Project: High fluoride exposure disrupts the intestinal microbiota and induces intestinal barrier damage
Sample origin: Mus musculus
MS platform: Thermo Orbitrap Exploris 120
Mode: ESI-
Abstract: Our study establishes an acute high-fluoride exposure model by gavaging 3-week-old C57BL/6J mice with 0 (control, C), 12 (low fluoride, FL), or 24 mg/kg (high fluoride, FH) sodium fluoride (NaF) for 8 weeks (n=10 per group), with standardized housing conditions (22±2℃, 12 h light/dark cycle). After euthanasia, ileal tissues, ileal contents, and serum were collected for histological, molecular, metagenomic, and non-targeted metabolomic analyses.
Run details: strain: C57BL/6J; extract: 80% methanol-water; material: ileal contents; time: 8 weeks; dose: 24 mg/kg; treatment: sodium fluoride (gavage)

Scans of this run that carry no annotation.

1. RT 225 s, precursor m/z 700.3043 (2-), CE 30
• 145.518(4)
• 145.629(3)
• 161.046(4)
• 179.056(3)
• 221.067(3)
• 263.078(2)
• 269.045(29)
• 537.327(2)
• 552.268(15)
• 552.768(9)
• 555.343(2)
• 624.292(3)
• 624.791(2)
• 633.293(25)
• 633.797(11)
• 654.296(4)
• 973.494(9)
• 974.509(4)
• 1087.527(3)
• 1105.540(10)
• 1106.530(6)
• 1249.581(11)
• 1250.578(7)
• 1291.600(3)
• 1309.603(100)
• 1310.608(71)
• 1311.010(2)
• 1311.604(11)

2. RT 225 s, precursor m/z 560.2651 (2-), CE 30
• 128.010(3)
• 131.035(3)
• 159.030(3)
• 161.045(12)
• 456.236(24)
• 456.737(11)
• 537.262(32)
• 537.764(18)
• 560.266(4)
• 781.435(10)
• 782.437(4)
• 895.466(5)
• 896.478(2)
• 913.478(100)
• 914.481(50)
• 915.488(4)
• 1075.530(25)
• 1076.533(14)

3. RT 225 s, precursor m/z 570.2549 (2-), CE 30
• 122.841(4)
• 122.952(3)
• 211.085(3)
• 241.094(15)
• 242.097(3)
• 570.263(2)
• 943.498(3)
• 1105.542(100)
• 1106.542(53)
• 1107.564(4)

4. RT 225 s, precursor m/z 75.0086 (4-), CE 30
• 72.993(1)
• 75.009(100)

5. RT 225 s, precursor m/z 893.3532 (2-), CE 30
• 161.045(2)
• 179.056(3)
• 221.068(3)
• 227.296(4)
• 227.323(3)
• 263.078(3)
• 268.038(4)
• 269.045(44)
• 269.081(3)
• 270.048(8)
• 431.097(100)
• 432.101(18)
• 469.808(2)
• 473.110(5)
• 530.279(8)
• 531.278(3)
• 552.268(3)
• 633.295(5)
• 1105.549(5)
• 1106.544(3)
• 1249.569(3)
• 1250.577(2)
• 1267.600(7)
• 1268.604(3)
• 1309.602(80)
• 1310.609(51)
• 1311.610(16)
• 1390.795(2)

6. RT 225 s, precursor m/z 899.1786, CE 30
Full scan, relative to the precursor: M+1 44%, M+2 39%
• 126.019(4)
• 141.044(4)
• 228.107(4)
• 269.045(100)
• 269.081(7)
• 270.047(5)
• 431.095(9)
• 494.442(3)
• 530.279(12)

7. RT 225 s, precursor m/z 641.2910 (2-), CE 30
• 154.062(2)
• 179.055(2)
• 221.067(2)
• 486.248(3)
• 543.261(2)
• 552.267(100)
• 552.769(50)
• 553.269(3)
• 618.290(5)
• 618.790(3)
• 973.499(51)
• 974.502(23)
• 1075.540(3)
• 1105.539(2)
• 1237.585(23)
• 1238.587(14)

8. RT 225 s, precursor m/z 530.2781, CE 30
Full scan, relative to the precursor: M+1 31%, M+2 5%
• 58.917(1)
• 58.921(4)
• 530.277(100)

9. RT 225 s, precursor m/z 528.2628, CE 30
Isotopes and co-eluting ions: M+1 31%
• 527.247(1)
• 528.054(1)
• 528.262(100)
• 528.430(1)
• 528.471(1)

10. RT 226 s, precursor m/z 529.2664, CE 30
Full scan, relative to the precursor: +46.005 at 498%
• 58.917(6)
• 58.921(42)
• 80.965(1)
• 154.063(1)
• 529.266(100)

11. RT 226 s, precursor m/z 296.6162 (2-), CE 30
• 79.957(1)
• 80.965(1)
• 96.960(3)
• 296.616(100)
• 496.273(3)
• 497.276(1)

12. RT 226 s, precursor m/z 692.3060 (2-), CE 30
• 143.739(4)
• 143.851(2)
• 161.045(2)
• 544.271(11)
• 544.770(5)
• 616.298(3)
• 616.797(2)
• 625.294(18)
• 625.794(13)
• 957.501(8)
• 958.505(3)
• 1071.539(4)
• 1072.538(2)
• 1089.541(8)
• 1090.538(4)
• 1233.588(15)
• 1234.590(7)
• 1293.609(100)
• 1294.612(64)
• 1295.604(6)
• 1310.604(4)

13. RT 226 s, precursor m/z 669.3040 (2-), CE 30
• 143.035(3)
• 143.739(4)
• 143.851(3)
• 161.045(3)
• 163.061(3)
• 205.071(3)
• 363.180(6)
• 544.269(13)
• 544.771(6)
• 616.291(2)
• 625.296(14)
• 625.797(9)
• 669.306(3)
• 957.505(14)
• 958.506(6)
• 1071.538(5)
• 1072.538(3)
• 1089.546(16)
• 1090.547(9)
• 1189.598(3)
• 1233.588(19)
• 1234.590(12)
• 1251.602(3)
• 1275.596(3)
• 1276.606(2)
• 1293.609(100)
• 1294.613(62)
• 1295.611(9)

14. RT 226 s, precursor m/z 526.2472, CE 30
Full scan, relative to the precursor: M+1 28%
• 78.959(1)
• 80.965(1)
• 152.995(6)
• 153.999(1)
• 154.062(2)
• 154.999(1)
• 223.060(1)
• 361.003(1)
• 434.228(1)
• 438.267(1)
• 439.272(1)
• 444.250(2)
• 526.246(100)

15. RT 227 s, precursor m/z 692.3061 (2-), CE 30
• 143.851(4)
• 544.266(10)
• 544.771(19)
• 545.274(6)
• 565.778(3)
• 577.776(3)
• 616.291(3)
• 616.792(8)
• 617.296(3)
• 625.297(15)
• 625.798(42)
• 626.299(14)
• 626.805(5)
• 957.502(11)
• 958.508(16)
• 959.510(3)
• 1072.536(9)
• 1089.541(11)
• 1090.542(17)
• 1091.535(6)
• 1233.587(9)
• 1234.589(31)
• 1235.601(13)
• 1236.597(3)
• 1293.611(30)
• 1294.612(100)
• 1295.614(46)
• 1296.617(12)

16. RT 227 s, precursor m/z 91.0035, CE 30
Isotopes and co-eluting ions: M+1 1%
• 44.998(100)

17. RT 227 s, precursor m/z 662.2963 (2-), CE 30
• 142.182(4)
• 142.293(3)
• 143.035(3)
• 152.996(5)
• 161.045(3)
• 171.007(8)
• 179.056(3)
• 434.236(3)
• 471.240(4)
• 521.269(5)
• 537.262(15)
• 537.762(8)
• 609.286(4)
• 618.290(17)
• 618.792(7)
• 627.134(3)
• 662.303(7)
• 943.488(15)
• 944.493(6)
• 1057.521(5)
• 1075.529(17)
• 1076.525(7)
• 1219.571(19)
• 1220.566(10)
• 1261.559(3)
• 1279.593(100)
• 1280.595(68)
• 1281.601(10)

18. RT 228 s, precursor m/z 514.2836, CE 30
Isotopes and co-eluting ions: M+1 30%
• 514.080(1)
• 514.282(100)
• 514.442(1)
• 514.483(1)

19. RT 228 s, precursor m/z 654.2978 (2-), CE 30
• 140.405(4)
• 143.035(5)
• 161.045(10)
• 221.066(6)
• 529.266(8)
• 552.267(30)
• 552.769(16)
• 610.290(11)
• 610.793(7)
• 633.293(20)
• 633.794(12)
• 927.488(11)
• 973.500(37)
• 974.505(15)
• 1041.523(4)
• 1059.535(14)
• 1060.547(8)
• 1087.537(10)
• 1088.543(7)
• 1105.542(60)
• 1106.541(28)
• 1203.576(13)
• 1204.569(7)
• 1249.581(25)
• 1250.579(17)
• 1263.599(100)
• 1264.601(64)
• 1265.606(5)

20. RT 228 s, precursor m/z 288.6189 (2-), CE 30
• 62.320(1)
• 64.970(1)
• 74.025(1)
• 79.957(2)
• 80.965(5)
• 82.781(1)
• 83.050(4)
• 91.218(1)
• 96.960(4)
• 97.066(2)
• 108.932(1)
• 127.076(1)
• 139.339(1)
• 165.130(1)
• 191.039(1)
• 203.082(1)
• 216.444(1)
• 227.314(1)
• 237.813(1)
• 245.088(3)
• 288.619(100)
• 336.537(1)
• 480.281(3)

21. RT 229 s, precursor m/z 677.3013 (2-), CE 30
• 143.035(6)
• 159.030(3)
• 161.045(14)
• 179.056(5)
• 221.066(8)
• 263.076(5)
• 486.245(5)
• 552.267(73)
• 552.768(38)
• 585.274(3)
• 624.290(8)
• 624.788(5)
• 633.293(79)
• 633.794(47)
• 654.299(5)
• 654.802(4)
• 973.500(54)
• 974.502(22)
• 1087.531(19)
• 1088.532(9)
• 1105.541(100)
• 1106.544(50)
• 1107.555(4)
• 1249.584(46)
• 1250.584(28)
• 1263.611(4)
• 1309.603(38)
• 1310.609(25)

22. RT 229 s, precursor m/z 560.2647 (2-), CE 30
• 131.035(17)
• 471.241(100)
• 471.742(45)
• 472.242(3)
• 500.272(2)
• 537.261(4)
• 537.765(2)
• 811.447(44)
• 812.450(18)
• 943.489(2)
• 1075.530(37)
• 1076.533(21)

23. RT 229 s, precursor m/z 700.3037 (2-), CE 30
• 161.045(6)
• 227.300(9)
• 317.346(5)
• 378.693(5)
• 552.267(91)
• 552.769(42)
• 553.274(6)
• 624.289(11)
• 624.792(6)
• 633.293(100)
• 633.795(60)
• 634.292(8)
• 654.299(23)
• 654.799(16)
• 759.802(6)
• 878.807(7)
• 973.500(37)
• 974.498(18)
• 1087.535(10)
• 1105.539(70)
• 1106.545(38)
• 1201.391(6)
• 1249.590(39)
• 1250.595(17)
• 1251.589(7)
• 1309.621(31)
• 1310.603(27)

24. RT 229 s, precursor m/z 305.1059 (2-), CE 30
• 79.957(3)
• 80.965(62)
• 96.960(5)
• 205.123(3)
• 223.133(100)
• 512.267(3)

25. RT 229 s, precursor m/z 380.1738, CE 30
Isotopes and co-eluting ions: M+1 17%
• 61.988(1)
• 79.957(1)
• 80.965(1)
• 124.007(3)
• 160.841(3)
• 162.839(1)
• 252.054(1)
• 255.114(1)
• 380.174(100)

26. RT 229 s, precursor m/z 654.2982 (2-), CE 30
• 143.035(7)
• 161.045(10)
• 529.263(24)
• 529.765(11)
• 552.267(16)
• 552.771(11)
• 610.292(25)
• 610.792(16)
• 611.298(8)
• 633.295(13)
• 633.793(13)
• 927.491(25)
• 928.494(13)
• 973.501(21)
• 974.508(14)
• 1041.518(9)
• 1059.535(32)
• 1060.541(16)
• 1087.539(7)
• 1105.541(38)
• 1106.545(25)
• 1203.581(32)
• 1204.587(20)
• 1249.594(15)
• 1250.572(9)
• 1263.598(100)
• 1264.601(73)
• 1265.600(26)

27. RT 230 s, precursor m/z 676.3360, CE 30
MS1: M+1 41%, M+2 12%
• 85.029(1)
• 101.024(1)
• 113.024(1)
• 131.035(1)
• 161.046(1)
• 221.066(1)
• 552.268(2)
• 633.294(1)
• 676.335(100)

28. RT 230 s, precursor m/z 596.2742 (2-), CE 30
• 127.510(4)
• 127.621(2)
• 471.240(6)
• 471.740(2)
• 552.267(6)
• 552.768(3)
• 811.446(5)
• 812.452(3)
• 925.475(3)
• 943.486(7)
• 944.494(3)
• 1087.529(10)
• 1088.533(5)
• 1105.544(3)
• 1147.551(100)
• 1148.554(55)
• 1149.555(4)

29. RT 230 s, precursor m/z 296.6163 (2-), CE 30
• 80.965(1)
• 96.960(3)
• 252.134(1)
• 296.616(100)
• 496.273(3)
• 497.280(1)

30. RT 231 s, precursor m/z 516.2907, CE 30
• 515.286(11)
• 516.078(1)
• 516.284(100)
• 516.487(1)

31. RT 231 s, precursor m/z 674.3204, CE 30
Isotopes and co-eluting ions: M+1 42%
• 74.926(4)
• 674.320(100)

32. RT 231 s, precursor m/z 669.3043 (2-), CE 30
• 143.035(5)
• 161.045(14)
• 333.007(7)
• 335.007(4)
• 363.181(5)
• 478.246(6)
• 544.269(74)
• 544.770(34)
• 616.289(5)
• 616.797(6)
• 625.294(75)
• 625.797(42)
• 626.299(9)
• 646.305(4)
• 646.795(4)
• 669.309(12)
• 957.502(48)
• 958.510(20)
• 1071.535(14)
• 1072.532(9)
• 1089.546(100)
• 1090.549(48)
• 1091.557(6)
• 1233.589(44)
• 1234.584(30)
• 1293.609(44)
• 1294.619(28)
• 1295.610(6)

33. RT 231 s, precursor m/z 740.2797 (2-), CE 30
• 253.050(31)
• 254.054(3)
• 333.007(100)
• 334.010(12)
• 1147.552(78)
• 1148.554(41)
• 1149.544(5)

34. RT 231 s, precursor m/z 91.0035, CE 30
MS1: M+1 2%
• 44.998(100)

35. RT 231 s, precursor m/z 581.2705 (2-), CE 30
• 124.175(4)
• 124.286(2)
• 253.130(3)
• 456.236(4)
• 456.737(3)
• 512.267(3)
• 513.271(9)
• 514.279(2)
• 537.261(6)
• 537.764(4)
• 781.438(5)
• 782.437(2)
• 913.477(9)
• 914.479(4)
• 925.473(3)
• 1057.518(10)
• 1058.516(5)
• 1075.528(4)
• 1076.545(2)
• 1117.540(100)
• 1118.544(57)
• 1119.544(5)

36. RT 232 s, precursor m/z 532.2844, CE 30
• 59.032(1)
• 532.278(100)

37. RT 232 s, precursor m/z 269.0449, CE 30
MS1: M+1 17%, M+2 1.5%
• 268.969(1)
• 269.045(100)
• 269.122(1)

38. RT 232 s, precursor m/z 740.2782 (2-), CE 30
• 227.308(3)
• 253.050(41)
• 254.054(8)
• 333.007(100)
• 334.009(12)
• 335.018(2)
• 1087.543(2)
• 1117.555(4)
• 1147.551(90)
• 1148.554(47)
• 1149.555(7)

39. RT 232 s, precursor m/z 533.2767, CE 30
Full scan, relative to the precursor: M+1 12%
• 59.143(1)
• 59.255(3)
• 533.281(100)

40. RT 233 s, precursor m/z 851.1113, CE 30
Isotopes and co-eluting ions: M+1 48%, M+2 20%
• 253.050(94)
• 254.053(3)
• 333.007(100)
• 334.010(3)

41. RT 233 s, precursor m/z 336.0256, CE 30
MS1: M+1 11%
• 79.957(5)
• 149.025(2)
• 150.028(3)
• 253.050(8)
• 254.053(100)
• 255.064(14)
• 256.069(72)
• 336.025(66)

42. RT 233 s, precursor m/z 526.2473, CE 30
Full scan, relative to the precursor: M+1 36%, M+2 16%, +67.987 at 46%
• 78.959(1)
• 80.965(1)
• 152.995(6)
• 153.999(1)
• 154.999(1)
• 171.006(1)
• 438.268(1)
• 439.270(1)
• 452.240(1)
• 508.233(1)
• 526.247(100)

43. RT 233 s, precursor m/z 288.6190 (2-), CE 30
• 79.958(1)
• 80.965(2)
• 96.960(2)
• 288.619(100)
• 480.276(3)
• 481.275(1)
• 494.250(1)
• 495.258(2)

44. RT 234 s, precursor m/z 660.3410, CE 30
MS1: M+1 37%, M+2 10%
• 660.042(1)
• 660.109(1)
• 660.337(100)
• 660.569(1)
• 660.630(1)

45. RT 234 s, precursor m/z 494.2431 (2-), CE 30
• 113.024(14)
• 122.986(4)
• 160.841(4)
• 161.046(12)
• 168.043(12)
• 297.275(3)
• 390.214(28)
• 390.717(8)
• 405.204(7)
• 413.891(3)
• 435.215(8)
• 471.241(42)
• 471.744(17)
• 649.394(9)
• 763.431(7)
• 781.437(100)
• 782.439(41)
• 943.489(29)
• 944.488(14)

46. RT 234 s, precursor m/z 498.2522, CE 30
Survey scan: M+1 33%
• 55.362(4)
• 498.251(100)

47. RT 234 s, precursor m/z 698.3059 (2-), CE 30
• 150.185(4)
• 150.296(2)
• 161.046(3)
• 179.056(7)
• 221.066(10)
• 263.077(4)
• 552.266(3)
• 633.294(3)
• 1009.492(4)
• 1105.550(3)
• 1187.590(2)
• 1291.592(9)
• 1292.596(4)
• 1309.613(3)
• 1333.620(4)
• 1334.609(2)
• 1351.615(100)
• 1352.616(62)
• 1353.609(11)

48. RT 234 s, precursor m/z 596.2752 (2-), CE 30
• 127.510(3)
• 131.035(9)
• 143.035(4)
• 161.045(13)
• 405.220(4)
• 471.241(69)
• 471.742(30)
• 492.243(3)
• 514.284(3)
• 516.286(7)
• 543.262(7)
• 543.766(4)
• 552.267(82)
• 552.768(42)
• 573.273(5)
• 811.446(43)
• 812.449(16)
• 925.476(14)
• 926.482(7)
• 943.488(100)
• 944.492(43)
• 967.496(3)
• 985.503(3)
• 1087.531(49)
• 1088.533(31)
• 1147.551(62)
• 1148.556(41)
• 1149.558(3)

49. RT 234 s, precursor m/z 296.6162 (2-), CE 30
• 96.960(3)
• 296.616(100)
• 496.272(3)
• 497.278(1)

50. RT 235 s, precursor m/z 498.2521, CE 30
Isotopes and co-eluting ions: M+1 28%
• 61.988(3)
• 79.957(3)
• 80.965(7)
• 96.960(17)
• 124.008(4)
• 125.071(3)
• 128.035(3)
• 152.996(2)
• 187.109(6)
• 213.088(4)
• 353.153(100)
• 354.155(6)
• 371.164(7)
• 375.184(3)
• 418.225(2)
• 454.228(4)

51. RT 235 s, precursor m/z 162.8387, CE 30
• 59.014(1)
• 91.055(2)
• 119.050(3)
• 162.839(100)
